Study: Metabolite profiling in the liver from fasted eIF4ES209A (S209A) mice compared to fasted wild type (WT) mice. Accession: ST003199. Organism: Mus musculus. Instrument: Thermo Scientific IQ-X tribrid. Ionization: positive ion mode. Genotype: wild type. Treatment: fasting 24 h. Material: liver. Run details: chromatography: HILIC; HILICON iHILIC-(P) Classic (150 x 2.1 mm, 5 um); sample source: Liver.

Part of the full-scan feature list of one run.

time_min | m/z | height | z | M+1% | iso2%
5.25 | 514.313 | 6.2e4 | - | - | -
5.25 | 320.207 | 5.9e4 | - | - | -
5.25 | 275.124 | 5.6e4 | - | - | -
5.25 | 322.107 | 5.5e4 | - | - | -
5.25 | 281.143 | 5.5e4 | - | - | -
5.28 | 302.142 | 3.8e5 | 1 | 15 | -
5.28 | 331.150 | 2.9e5 | - | - | -
5.28 | 132.097 | 2.8e5 | - | - | -
5.28 | 86.099 | 1.4e5 | - | - | -
5.28 | 710.138 | 1.4e5 | 1 | 30 | -
5.28 | 151.057 | 9.2e4 | - | - | -
5.28 | 428.250 | 8.1e4 | - | - | -
5.28 | 172.061 | 7.8e4 | - | - | -
5.28 | 303.156 | 6.6e4 | - | - | -
5.28 | 759.573 | 6.4e4 | - | - | -
5.30 | 362.218 | 4.3e5 | - | - | -
5.30 | 159.076 | 3.6e5 | - | - | -
5.30 | 330.192 | 2.9e5 | - | - | -
5.30 | 115.087 | 2.5e5 | - | - | -
5.30 | 84.081 | 1.8e5 | - | - | -
5.30 | 319.137 | 1.8e5 | - | - | -
5.30 | 369.133 | 1.6e5 | - | - | -
5.30 | 300.121 | 1.5e5 | - | - | -
5.30 | 114.055 | 1.4e5 | - | - | -
5.30 | 432.088 | 1.2e5 | - | - | -
5.30 | 187.097 | 1.2e5 | - | - | -
5.30 | 158.118 | 1.1e5 | - | - | -
5.30 | 132.111 | 8.3e4 | - | - | -
5.30 | 361.074 | 7.7e4 | - | - | -
5.30 | 782.570 | 7.7e4 | - | - | -
5.30 | 183.077 | 7.4e4 | - | - | -
5.30 | 807.573 | 6.8e4 | - | - | -
5.30 | 272.197 | 6.6e4 | - | - | -
5.30 | 314.181 | 6.1e4 | - | - | -
5.30 | 153.041 | 5.7e4 | - | - | -
5.30 | 113.071 | 5.5e4 | - | - | -
5.30 | 408.199 | 5.0e4 | - | - | -
5.30 | 420.199 | 4.9e4 | - | - | -
5.30 | 328.176 | 4.6e4 | - | - | -
5.30 | 360.107 | 4.2e4 | - | - | -
